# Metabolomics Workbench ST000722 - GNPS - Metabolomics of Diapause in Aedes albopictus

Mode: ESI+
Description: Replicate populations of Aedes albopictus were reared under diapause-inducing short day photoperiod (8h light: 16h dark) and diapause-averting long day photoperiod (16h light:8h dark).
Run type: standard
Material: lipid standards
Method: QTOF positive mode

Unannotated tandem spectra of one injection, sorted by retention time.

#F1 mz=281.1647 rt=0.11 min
151.0276 ... 100
150.0262 ... 87
149.0222 ... 58
281.1645 ... 41
207.0906 ... 18
206.0895 ... 9
205.0845 ... 5
121.0277 ... 4
123.0338 ... 3
122.0325 ... 3

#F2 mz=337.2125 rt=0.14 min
59.0630 ... 100
337.2089 ... 51
279.0976 ... 10
201.0488 ... 4

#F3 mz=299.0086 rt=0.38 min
135.0023 ... 100
299.0097 ... 59
217.1068 ... 19
217.0781 ... 12
187.0014 ... 8
130.9422 ... 6
217.0057 ... 5
221.0523 ... 2
239.0831 ... 2

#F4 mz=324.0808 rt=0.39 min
88.1128 ... 100
324.0808 ... 17
264.1718 ... 15
262.9740 ... 12
104.9934 ... 8
221.1583 ... 6
222.9934 ... 5
263.9839 ... 4
264.0779 ... 4
160.0327 ... 3
307.1185 ... 3
263.9954 ... 3
249.1983 ... 3

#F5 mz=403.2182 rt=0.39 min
403.2176 ... 100
102.1285 ... 43
301.1401 ... 19
302.1523 ... 15
343.1596 ... 14
320.9389 ... 9
268.9931 ... 8
239.0665 ... 8
321.0274 ... 7
321.0989 ... 7
88.1089 ... 7
60.0852 ... 6
135.0054 ... 5
167.0067 ... 5

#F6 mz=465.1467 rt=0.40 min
301.1394 ... 100
465.1453 ... 15
186.9925 ... 14
104.9914 ... 6
404.9799 ... 3
258.9587 ... 3

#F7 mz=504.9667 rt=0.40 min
268.9975 ... 100
422.9631 ... 76
186.9949 ... 69
504.9666 ... 62
104.9930 ... 22
258.9567 ... 5

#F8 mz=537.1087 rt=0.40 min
301.1396 ... 100
537.1024 ... 12
258.9575 ... 5
373.0219 ... 3
219.0979 ... 3
476.9437 ... 2

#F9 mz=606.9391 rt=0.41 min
606.9368 ... 100
135.0034 ... 36
442.9582 ... 14
207.0362 ... 13
268.9966 ... 13
371.1308 ... 10
329.1221 ... 8
371.0379 ... 7
371.1469 ... 7
134.9969 ... 6
289.0936 ... 6
524.9788 ... 5
187.0060 ... 5
371.1697 ... 4

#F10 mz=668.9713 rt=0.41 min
668.9686 ... 100
268.9963 ... 70
186.9939 ... 31
433.0029 ... 26
586.9662 ... 18
422.9617 ... 12
350.9994 ... 11
104.9925 ... 4
433.2003 ... 2
504.9796 ... 2

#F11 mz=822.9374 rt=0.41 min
822.9391 ... 100
268.9979 ... 33
586.9665 ... 25
422.9700 ... 15
186.9936 ... 10
504.9629 ... 7
422.9461 ... 6
762.9365 ... 5
740.9089 ... 4
350.9980 ... 4
587.2501 ... 3
740.9371 ... 2
351.0137 ... 1
104.9927 ... 1

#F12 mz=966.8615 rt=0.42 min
730.8814 ... 100
906.8207 ... 37
258.9530 ... 19
731.1653 ... 10
948.9672 ... 8
648.9756 ... 7
576.9408 ... 4
670.9219 ... 2

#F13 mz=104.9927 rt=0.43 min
104.9922 ... 100
64.0171 ... 63
61.0859 ... 8
59.0692 ... 7
77.0401 ... 3
60.0835 ... 3
58.0658 ... 3

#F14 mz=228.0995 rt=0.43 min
228.1019 ... 100
186.9942 ... 15
104.9930 ... 14
211.1629 ... 6
115.0912 ... 5
175.1474 ... 4
95.0883 ... 4
149.0569 ... 3
211.0973 ... 3
123.0797 ... 2
211.1195 ... 2
193.0811 ... 2
169.9754 ... 2
109.0963 ... 1

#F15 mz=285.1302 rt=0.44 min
285.1342 ... 100
202.9754 ... 13
225.0603 ... 10
120.9666 ... 9
202.9638 ... 6
243.1027 ... 5
267.1174 ... 4
244.1017 ... 3
137.0594 ... 3
123.0421 ... 2
227.0865 ... 2
210.0790 ... 2
203.0242 ... 2
203.0786 ... 2

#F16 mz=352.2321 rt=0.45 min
74.0976 ... 100
292.1995 ... 51
186.9921 ... 43
270.0024 ... 38
249.1927 ... 31
335.1253 ... 30
187.9949 ... 26
317.1071 ... 18
335.1050 ... 17
104.9926 ... 16
268.9985 ... 15
334.1115 ... 13
270.1497 ... 13
334.1618 ... 11

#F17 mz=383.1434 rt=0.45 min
301.1415 ... 100

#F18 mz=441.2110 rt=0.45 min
441.2079 ... 100
262.9871 ... 28
359.1288 ... 20
359.1579 ... 8
123.0396 ... 7
359.0850 ... 7
164.9192 ... 6
423.1436 ... 5
137.0587 ... 5
88.1184 ... 4
204.9140 ... 4
311.1566 ... 3
237.1169 ... 3
123.0483 ... 2

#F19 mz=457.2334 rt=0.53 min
457.2287 ... 100
71.0620 ... 29
137.0578 ... 5
327.1445 ... 3
59.0622 ... 1
220.9641 ... 1
123.0443 ... 1

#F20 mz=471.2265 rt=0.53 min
471.2218 ... 100
59.0643 ... 19
411.1523 ... 13
410.1656 ... 10
454.2877 ... 8

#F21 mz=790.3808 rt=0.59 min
387.1794 ... 100
404.2068 ... 59
790.3804 ... 30
267.1227 ... 7
105.0701 ... 5
121.0654 ... 2

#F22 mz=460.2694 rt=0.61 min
460.2682 ... 100
415.2077 ... 26
119.0857 ... 16
74.0979 ... 8
135.0790 ... 4
281.1364 ... 3
387.1778 ... 3
295.1200 ... 1
443.2008 ... 1
302.1523 ... 1
416.2099 ... 1
129.0553 ... 1
147.0490 ... 1
443.2708 ... 1

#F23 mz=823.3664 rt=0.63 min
437.1921 ... 100
823.3650 ... 39
409.1607 ... 35

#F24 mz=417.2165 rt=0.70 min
417.2161 ... 100
119.0859 ... 34
120.0885 ... 21
330.1468 ... 9
121.0920 ... 5
135.0827 ... 3
399.2011 ... 3
136.0813 ... 3
129.0597 ... 3
334.9485 ... 2
335.1273 ... 2
59.0642 ... 1
91.0516 ... 1
335.1089 ... 1

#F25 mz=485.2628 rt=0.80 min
485.2644 ... 100
71.0614 ... 15
416.0300 ... 8
432.0738 ... 8
425.0404 ... 7
362.9401 ... 6
424.9235 ... 5
468.2616 ... 5
408.1618 ... 5
467.2244 ... 4
267.9923 ... 4
327.1447 ... 4
342.0179 ... 3
425.1836 ... 3

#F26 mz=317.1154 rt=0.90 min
317.1118 ... 100
256.9609 ... 64
257.1888 ... 20
300.2206 ... 16
282.2496 ... 16
256.9771 ... 16
98.9776 ... 12
257.1948 ... 10
282.1605 ... 8
268.2026 ... 8
264.2233 ... 8
59.0632 ... 7
213.0119 ... 7
257.1353 ... 6

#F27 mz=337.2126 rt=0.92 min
59.0626 ... 100
337.2114 ... 75
279.0909 ... 4
320.1606 ... 2

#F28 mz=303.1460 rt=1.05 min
303.1465 ... 100
59.0634 ... 5
138.9698 ... 4
285.1678 ... 2
268.2075 ... 2
286.2111 ... 2
242.9500 ... 2
268.1925 ... 1
254.1815 ... 1
286.2437 ... 1
88.1135 ... 1

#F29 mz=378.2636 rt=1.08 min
100.1127 ... 100
378.2691 ... 62
256.9651 ... 25
279.1058 ... 17
257.9615 ... 11
255.9813 ... 10
318.0202 ... 9
343.2827 ... 9
297.0025 ... 9
361.2124 ... 8
257.9733 ... 8
343.1743 ... 7
343.2300 ... 7
343.2087 ... 7

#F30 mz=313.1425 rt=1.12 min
149.0219 ... 100
91.0548 ... 74
313.1470 ... 52
205.0824 ... 34
239.0683 ... 6
295.2080 ... 2
271.9327 ... 2
